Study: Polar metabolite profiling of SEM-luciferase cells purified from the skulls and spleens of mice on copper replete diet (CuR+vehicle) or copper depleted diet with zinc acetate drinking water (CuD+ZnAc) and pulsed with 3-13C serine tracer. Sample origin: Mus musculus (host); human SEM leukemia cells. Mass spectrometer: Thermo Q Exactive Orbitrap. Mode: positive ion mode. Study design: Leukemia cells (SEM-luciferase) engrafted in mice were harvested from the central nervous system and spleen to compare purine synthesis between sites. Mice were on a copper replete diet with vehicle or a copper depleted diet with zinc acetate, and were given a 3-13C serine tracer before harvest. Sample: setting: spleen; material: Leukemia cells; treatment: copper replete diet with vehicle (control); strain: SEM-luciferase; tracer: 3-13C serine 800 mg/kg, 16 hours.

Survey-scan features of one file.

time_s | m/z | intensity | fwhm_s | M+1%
451 | 503.021 | 9.7e5 | 16 | -
451 | 177.039 | 9.7e5 | 14 | -
451 | 395.025 | 9.3e5 | 17 | -
451 | 552.025 | 9.1e5 | 14 | -
451 | 181.037 | 8.9e5 | 18 | -
451 | 389.037 | 8.2e5 | 17 | -
451 | 495.032 | 7.4e5 | 16 | -
451 | 344.025 | 7.0e5 | 15 | -
451 | 79.229 | 6.2e5 | 16 | -
451 | 289.031 | 6.0e5 | 17 | -
451 | 336.312 | 5.8e5 | 114 | -
452 | 338.327 | 1.0e7 | 17 | 24
452 | 122.096 | 1.1e6 | 95 | -
452 | 554.023 | 8.1e5 | 14 | -
452 | 342.989 | 6.1e5 | 22 | -
452 | 719.986 | 6.1e5 | 24 | -
453 | 102.054 | 3.5e6 | 8 | 5
453 | 209.075 | 7.8e5 | 23 | -
453 | 717.989 | 6.4e5 | 23 | -
455 | 235.088 | 1.2e8 | 18 | 9
455 | 74.096 | 6.5e6 | 35 | -
455 | 362.067 | 2.1e6 | 8 | 13
455 | 347.042 | 1.1e6 | 24 | -
455 | 412.095 | 9.6e5 | 13 | -
455 | 293.075 | 9.3e5 | 8 | -
455 | 107.065 | 8.1e5 | 11 | -
456 | 120.065 | 2.4e7 | 13 | 4
456 | 156.076 | 1.6e7 | 13 | 7
456 | 132.065 | 1.2e7 | 10 | 5
456 | 125.075 | 5.5e6 | 14 | -
456 | 118.079 | 4.9e6 | 14 | -
456 | 74.060 | 1.9e6 | 14 | -
456 | 258.091 | 1.6e6 | 17 | -
456 | 164.084 | 1.1e6 | 15 | -
456 | 410.051 | 7.7e5 | 16 | -
456 | 270.140 | 5.7e5 | 31 | -
457 | 165.087 | 2.9e7 | 14 | -
457 | 441.137 | 2.1e7 | 10 | 20
457 | 102.054 | 3.0e6 | 9 | 6
457 | 110.071 | 1.3e6 | 9 | -
457 | 259.100 | 1.2e6 | 17 | -
457 | 124.999 | 9.4e5 | 20 | -
457 | 442.102 | 7.6e5 | 9 | -
458 | 258.102 | 3.0e8 | 18 | 11
458 | 132.076 | 5.3e7 | 15 | 5
458 | 444.354 | 2.2e6 | 28 | 31
458 | 184.072 | 1.7e6 | 21 | 11
458 | 499.186 | 8.8e5 | 10 | 23
458 | 284.097 | 7.7e5 | 17 | -
458 | 393.083 | 6.5e5 | 20 | -
458 | 78.067 | 6.1e5 | 14 | -
459 | 133.073 | 7.0e5 | 14 | -
460 | 367.075 | 5.9e5 | 23 | -
461 | 74.096 | 7.8e6 | 5 | -
463 | 211.017 | 1.0e6 | 11 | -
463 | 158.164 | 5.9e5 | 33 | -
464 | 90.055 | 1.2e7 | 7 | -
464 | 280.082 | 5.4e6 | 18 | 11
467 | 102.127 | 4.0e6 | 30 | 7
467 | 412.367 | 7.0e5 | 25 | -
468 | 355.052 | 3.4e6 | 28 | 15
468 | 358.055 | 9.2e5 | 28 | -
470 | 90.055 | 1.7e7 | 14 | 4
470 | 115.122 | 8.3e5 | 34 | -
470 | 410.352 | 6.2e5 | 26 | -
471 | 94.062 | 2.0e6 | 21 | -
471 | 230.091 | 1.8e6 | 23 | -
471 | 246.085 | 7.3e5 | 16 | -
471 | 419.059 | 5.9e5 | 31 | 22
473 | 74.096 | 9.9e6 | 12 | -
473 | 130.049 | 2.8e6 | 6 | -
479 | 130.049 | 3.5e7 | 5 | -
479 | 139.122 | 7.4e6 | 34 | -
479 | 221.000 | 1.8e6 | 10 | 8
479 | 144.981 | 1.5e6 | 9 | -
479 | 437.067 | 7.2e5 | 21 | 18
479 | 219.992 | 6.7e5 | 12 | -
479 | 370.033 | 6.6e5 | 9 | -
480 | 232.038 | 1.1e6 | 14 | -
481 | 319.050 | 1.2e6 | 16 | 12
482 | 84.044 | 3.8e6 | 7 | -
482 | 136.061 | 1.7e6 | 45 | -
482 | 234.072 | 7.4e5 | 39 | -
483 | 333.072 | 4.0e7 | 54 | 14
483 | 348.054 | 1.5e7 | 11 | 17
483 | 336.076 | 1.1e7 | 55 | 10
483 | 147.069 | 8.3e5 | 11 | -
483 | 143.048 | 6.3e5 | 5 | -
483 | 204.042 | 5.8e5 | 62 | -
484 | 148.003 | 4.2e6 | 16 | -
484 | 108.011 | 7.2e5 | 16 | -
484 | 203.065 | 6.0e5 | 6 | -
486 | 126.021 | 7.0e7 | 15 | 2
486 | 251.030 | 3.1e6 | 11 | 5
486 | 167.048 | 1.9e6 | 15 | -
486 | 146.980 | 1.8e6 | 28 | -
487 | 664.082 | 5.8e6 | 13 | 34
487 | 110.027 | 6.5e5 | 13 | -
487 | 523.015 | 6.0e5 | 11 | -
488 | 147.076 | 1.2e8 | 24 | 6
488 | 130.049 | 6.6e7 | 22 | 5
488 | 144.982 | 3.8e6 | 10 | -
488 | 171.076 | 3.1e6 | 24 | -
488 | 101.071 | 1.4e6 | 23 | -
488 | 148.073 | 9.3e5 | 24 | -
488 | 335.078 | 8.2e5 | 52 | -
488 | 351.039 | 7.8e5 | 29 | 17
488 | 398.011 | 6.9e5 | 14 | -
489 | 338.327 | 4.6e6 | 32 | 24
489 | 123.055 | 1.4e6 | 18 | -
490 | 368.063 | 4.7e6 | 24 | 14
490 | 192.049 | 2.1e6 | 31 | 12
490 | 394.057 | 1.2e6 | 29 | -
490 | 233.072 | 7.1e5 | 28 | -
490 | 388.992 | 6.0e5 | 28 | -
493 | 95.012 | 1.1e6 | 26 | 9
494 | 194.065 | 2.6e6 | 26 | 8
494 | 178.042 | 9.7e5 | 25 | -
495 | 373.019 | 2.8e6 | 29 | 12
498 | 177.039 | 1.3e7 | 26 | -
498 | 141.018 | 3.1e6 | 26 | -
498 | 362.044 | 1.3e6 | 29 | -
499 | 104.107 | 3.0e7 | 10 | -
502 | 360.044 | 2.4e6 | 30 | -
502 | 144.982 | 2.3e6 | 9 | -
502 | 177.086 | 1.8e6 | 48 | -
502 | 473.090 | 1.1e6 | 13 | 15
502 | 216.060 | 7.5e5 | 16 | -
503 | 383.020 | 1.3e7 | 30 | 14
503 | 361.040 | 9.2e6 | 30 | -
503 | 378.064 | 3.4e6 | 32 | 16
503 | 382.023 | 3.2e6 | 30 | -
503 | 199.021 | 3.0e6 | 30 | -
503 | 217.079 | 2.4e6 | 10 | 9
503 | 129.018 | 1.4e6 | 28 | -
503 | 365.087 | 1.2e6 | 21 | 14
504 | 104.106 | 4.6e7 | 5 | -
504 | 398.991 | 1.2e6 | 33 | 17
504 | 377.068 | 8.4e5 | 31 | -
505 | 158.153 | 1.5e6 | 20 | 13
506 | 434.995 | 6.2e5 | 28 | 20
507 | 133.060 | 1.0e7 | 10 | 5
507 | 134.044 | 7.1e6 | 8 | 4
507 | 276.989 | 1.2e6 | 29 | -
507 | 87.055 | 9.5e5 | 11 | -
507 | 342.087 | 8.2e5 | 20 | -
507 | 116.034 | 6.9e5 | 13 | -
509 | 139.122 | 5.7e6 | 23 | -
509 | 88.039 | 2.3e6 | 10 | -
509 | 393.083 | 1.4e6 | 17 | 18
509 | 293.075 | 7.1e5 | 17 | -
510 | 301.041 | 8.4e5 | 9 | -
511 | 102.127 | 5.9e6 | 14 | 6
511 | 102.055 | 4.8e6 | 5 | -
511 | 291.059 | 6.2e5 | 14 | -
512 | 346.004 | 8.6e5 | 21 | -
512 | 224.073 | 7.4e5 | 15 | -
512 | 132.065 | 5.8e5 | 17 | -
513 | 104.107 | 7.8e7 | 23 | 6
513 | 293.088 | 6.9e7 | 14 | 11
513 | 160.060 | 2.2e6 | 14 | -
513 | 148.068 | 8.3e5 | 16 | -
513 | 375.022 | 7.1e5 | 32 | 32
514 | 84.044 | 1.4e7 | 8 | 5
514 | 102.055 | 1.4e7 | 5 | -
514 | 139.122 | 7.2e6 | 7 | -
514 | 508.077 | 1.4e6 | 8 | 23
515 | 148.060 | 4.0e8 | 13 | 6
515 | 130.049 | 7.6e7 | 13 | 6
515 | 154.074 | 1.3e7 | 13 | -
515 | 171.076 | 3.8e6 | 14 | 7
515 | 136.063 | 2.5e6 | 13 | -
515 | 149.057 | 1.6e6 | 13 | -
517 | 84.044 | 1.5e7 | 6 | 5
517 | 131.033 | 7.3e5 | 13 | -
517 | 153.070 | 6.2e5 | 10 | -
518 | 74.096 | 5.0e6 | 8 | -
518 | 491.070 | 4.8e6 | 13 | 31
518 | 105.110 | 4.4e6 | 6 | 5
518 | 76.039 | 1.6e6 | 15 | -
518 | 507.044 | 1.6e6 | 10 | -
518 | 221.000 | 1.3e6 | 23 | -
518 | 513.048 | 1.2e6 | 13 | 24
520 | 331.031 | 1.3e6 | 13 | 12
520 | 629.093 | 8.1e5 | 10 | 46
520 | 192.024 | 6.8e5 | 14 | -
521 | 315.056 | 3.4e7 | 15 | 18
521 | 74.096 | 5.5e6 | 38 | -
521 | 462.094 | 4.3e6 | 9 | 27
521 | 337.035 | 2.8e6 | 14 | 23
521 | 167.154 | 1.9e6 | 449 | -
522 | 84.044 | 9.6e6 | 7 | -
522 | 106.049 | 2.1e6 | 15 | 9
522 | 331.040 | 1.1e6 | 16 | -
522 | 498.103 | 6.9e5 | 11 | 33
524 | 315.068 | 4.8e7 | 16 | 11
524 | 110.057 | 1.5e6 | 14 | -
524 | 387.120 | 6.8e5 | 16 | -
525 | 148.055 | 7.7e5 | 5 | -
527 | 216.060 | 7.0e6 | 15 | 10
528 | 238.041 | 1.3e6 | 14 | -
529 | 184.073 | 7.1e7 | 54 | 6
529 | 206.053 | 2.3e6 | 22 | 7
529 | 721.474 | 1.3e6 | 194 | -
529 | 355.052 | 8.1e5 | 30 | -
529 | 198.052 | 6.1e5 | 14 | -
530 | 139.122 | 7.6e6 | 15 | -
530 | 162.075 | 5.6e6 | 16 | 7
530 | 444.354 | 2.1e6 | 204 | -
530 | 116.070 | 1.0e6 | 25 | -
530 | 410.352 | 5.8e5 | 208 | -
532 | 159.076 | 2.6e7 | 7 | 7
532 | 139.055 | 2.3e6 | 13 | -
532 | 144.065 | 1.6e6 | 16 | 8
532 | 198.084 | 1.2e6 | 13 | -
532 | 400.126 | 6.7e5 | 22 | -
533 | 134.044 | 7.5e6 | 13 | 5
533 | 113.070 | 1.5e6 | 17 | 7
533 | 88.039 | 1.2e6 | 14 | -
535 | 176.102 | 3.2e7 | 16 | 7
535 | 159.076 | 2.7e7 | 9 | 7
535 | 139.122 | 7.4e6 | 10 | -
535 | 399.122 | 2.7e6 | 20 | -
535 | 88.112 | 1.2e6 | 43 | -
536 | 457.278 | 1.2e6 | 203 | 23
536 | 347.001 | 5.9e5 | 13 | -
537 | 419.059 | 2.2e6 | 18 | 19
537 | 345.993 | 1.8e6 | 15 | -
538 | 505.039 | 4.2e7 | 16 | 21
538 | 508.040 | 1.2e7 | 16 | 17
538 | 527.018 | 3.5e6 | 16 | 23
538 | 530.021 | 9.8e5 | 17 | 20
538 | 437.067 | 8.5e5 | 23 | 19
538 | 722.477 | 7.6e5 | 148 | -
541 | 454.093 | 8.0e5 | 20 | 21
542 | 262.043 | 2.0e6 | 40 | -
542 | 100.112 | 1.7e6 | 90 | -
542 | 459.048 | 1.4e6 | 20 | 25
542 | 306.064 | 7.1e5 | 15 | -
543 | 130.159 | 6.8e6 | 161 | -
543 | 230.061 | 1.4e6 | 24 | -
544 | 98.984 | 6.7e5 | 16 | -
545 | 354.995 | 6.5e6 | 14 | 9
545 | 173.020 | 2.7e6 | 14 | 5
545 | 358.990 | 2.3e6 | 14 | 11
545 | 195.002 | 6.3e5 | 17 | -
550 | 216.045 | 6.1e5 | 16 | -
551 | 198.036 | 1.2e6 | 21 | -
552 | 293.088 | 2.7e7 | 18 | 10
552 | 301.041 | 6.0e5 | 23 | -
553 | 349.999 | 2.3e6 | 13 | 11
553 | 489.085 | 1.1e6 | 13 | 19
553 | 160.060 | 8.9e5 | 25 | -
556 | 176.055 | 3.7e6 | 25 | 6
557 | 175.071 | 2.4e6 | 24 | 7
557 | 363.037 | 1.6e6 | 20 | 15
557 | 335.044 | 8.4e5 | 18 | -
557 | 325.029 | 7.6e5 | 15 | -
560 | 166.070 | 7.7e6 | 18 | 6
560 | 124.086 | 2.1e6 | 5 | -
560 | 103.131 | 5.8e5 | 123 | -
562 | 212.041 | 7.2e5 | 13 | -
565 | 102.127 | 9.4e6 | 155 | -
565 | 428.011 | 6.8e6 | 16 | 17
565 | 120.065 | 1.2e6 | 29 | -
565 | 449.993 | 8.1e5 | 16 | 23
566 | 647.424 | 7.1e6 | 160 | 46
566 | 608.054 | 5.1e6 | 14 | 22
566 | 210.059 | 4.5e6 | 17 | 7
566 | 192.049 | 3.6e6 | 16 | 6
566 | 233.022 | 2.0e6 | 15 | 7
566 | 204.085 | 1.7e6 | 13 | 10
566 | 630.037 | 1.1e6 | 13 | 20
566 | 348.054 | 1.1e6 | 18 | 23
566 | 138.054 | 9.7e5 | 14 | -
566 | 186.076 | 9.3e5 | 14 | -
566 | 171.185 | 8.8e5 | 429 | -
567 | 365.050 | 3.7e6 | 18 | 11
567 | 360.097 | 1.9e6 | 21 | 14
567 | 174.039 | 9.6e5 | 16 | -
567 | 255.003 | 8.0e5 | 24 | -
568 | 407.021 | 6.8e5 | 13 | -
568 | 278.078 | 6.6e5 | 24 | -
570 | 402.066 | 1.1e6 | 12 | -
570 | 446.069 | 6.0e5 | 17 | -
572 | 231.093 | 6.3e5 | 17 | -
577 | 277.130 | 9.0e5 | 10 | 12
578 | 249.039 | 1.5e6 | 14 | -
578 | 371.017 | 1.2e6 | 14 | 18
579 | 349.038 | 7.9e6 | 14 | 16
579 | 137.045 | 3.8e6 | 15 | 12
579 | 490.044 | 1.4e6 | 13 | 22
579 | 231.007 | 8.4e5 | 15 | -
581 | 142.026 | 2.2e7 | 21 | 3
581 | 283.036 | 3.6e6 | 16 | 8
585 | 164.008 | 3.2e6 | 24 | 4
585 | 305.016 | 1.1e6 | 19 | 10
587 | 205.033 | 6.7e5 | 23 | -
590 | 74.096 | 6.1e6 | 53 | -
590 | 412.368 | 6.0e5 | 204 | -
594 | 445.357 | 5.9e5 | 202 | -
595 | 263.116 | 1.1e6 | 10 | 12
595 | 342.087 | 1.0e6 | 36 | 17
600 | 104.107 | 2.3e7 | 10 | -
603 | 104.107 | 2.6e7 | 16 | 7
607 | 223.072 | 6.4e5 | 15 | -
610 | 447.042 | 2.0e6 | 13 | 15
611 | 324.045 | 1.1e6 | 13 | 10
614 | 347.042 | 8.2e5 | 36 | 12
618 | 74.096 | 5.6e6 | 9 | -
620 | 104.107 | 1.5e7 | 22 | -
622 | 88.112 | 4.7e6 | 127 | -
623 | 293.088 | 1.8e6 | 22 | 11
623 | 252.987 | 1.3e6 | 16 | 8
623 | 181.008 | 6.8e5 | 20 | -
624 | 231.007 | 9.5e5 | 14 | -
629 | 584.055 | 1.6e6 | 14 | 18
632 | 258.102 | 1.3e6 | 6 | -
633 | 404.987 | 2.3e6 | 17 | 12
633 | 529.952 | 1.4e6 | 15 | 14
635 | 507.970 | 1.8e7 | 14 | 18
635 | 570.965 | 1.4e6 | 19 | 34
635 | 422.013 | 1.0e6 | 20 | 11
637 | 529.938 | 1.3e6 | 17 | 38
640 | 391.025 | 5.8e5 | 17 | -
642 | 348.054 | 1.6e6 | 23 | 19
642 | 428.011 | 1.2e6 | 22 | 21
646 | 104.107 | 1.3e7 | 24 | -
646 | 74.096 | 6.5e6 | 28 | -
652 | 74.096 | 6.9e6 | 7 | -
652 | 365.050 | 5.8e5 | 17 | 15
659 | 74.096 | 7.1e6 | 11 | -
661 | 367.075 | 1.3e6 | 341 | -
679 | 74.096 | 7.1e6 | 21 | -
689 | 203.148 | 1.3e6 | 22 | 9
689 | 428.059 | 6.5e5 | 16 | 15
702 | 74.096 | 6.9e6 | 9 | -
706 | 484.946 | 2.9e6 | 16 | 12
706 | 444.006 | 7.5e5 | 16 | 17
706 | 506.925 | 6.3e5 | 16 | 13
707 | 501.972 | 2.2e6 | 16 | 13
707 | 547.938 | 6.1e5 | 18 | 28
712 | 74.096 | 6.9e6 | 14 | -
712 | 406.076 | 6.0e5 | 11 | 16
715 | 361.023 | 1.7e6 | 16 | 15
715 | 378.047 | 8.5e5 | 16 | 16
716 | 383.003 | 1.6e6 | 16 | 15
722 | 243.959 | 7.7e5 | 20 | -
727 | 176.139 | 7.0e5 | 133 | -
729 | 483.962 | 1.6e6 | 13 | 11
737 | 402.066 | 9.4e5 | 16 | 15
741 | 74.096 | 6.8e6 | 7 | -
743 | 74.096 | 6.2e6 | 8 | -
749 | 74.096 | 6.5e6 | 12 | -
762 | 116.070 | 7.3e5 | 36 | -
767 | 74.096 | 5.8e6 | 11 | -
769 | 523.964 | 1.5e6 | 15 | 17
773 | 74.096 | 6.4e6 | 6 | -
775 | 366.048 | 1.2e6 | 16 | 13
786 | 74.096 | 6.6e6 | 34 | -
803 | 74.096 | 5.2e6 | 8 | -
816 | 322.063 | 6.4e6 | 13 | 14
816 | 344.043 | 4.2e6 | 12 | 14
816 | 367.116 | 8.6e5 | 12 | 15
816 | 304.055 | 6.3e5 | 12 | 15
821 | 74.096 | 5.8e6 | 12 | -
829 | 130.086 | 7.1e5 | 26 | -
830 | 74.096 | 5.9e6 | 6 | -
834 | 155.126 | 2.8e6 | 24 | -
834 | 147.112 | 2.5e6 | 24 | -
834 | 137.103 | 1.4e6 | 24 | -
834 | 188.175 | 1.4e6 | 211 | -
849 | 74.096 | 5.5e6 | 6 | -
863 | 175.118 | 8.9e6 | 26 | 7
867 | 185.126 | 2.3e7 | 26 | -
867 | 184.123 | 9.0e5 | 26 | -
869 | 74.096 | 6.1e6 | 8 | -
880 | 74.096 | 5.9e6 | 11 | -
884 | 74.096 | 6.0e6 | 14 | -
895 | 74.096 | 5.7e6 | 9 | -
912 | 74.096 | 5.9e6 | 13 | -
922 | 74.096 | 6.4e6 | 18 | -
935 | 74.096 | 6.3e6 | 14 | -
945 | 74.096 | 6.3e6 | 7 | -
954 | 74.096 | 6.6e6 | 6 | -
961 | 74.096 | 7.0e6 | 12 | -
967 | 74.096 | 6.5e6 | 5 | -
971 | 74.096 | 6.7e6 | 6 | -
981 | 74.096 | 6.7e6 | 15 | -
990 | 74.096 | 6.1e6 | 12 | -
993 | 74.096 | 6.3e6 | 11 | -
1011 | 74.096 | 5.8e6 | 25 | -
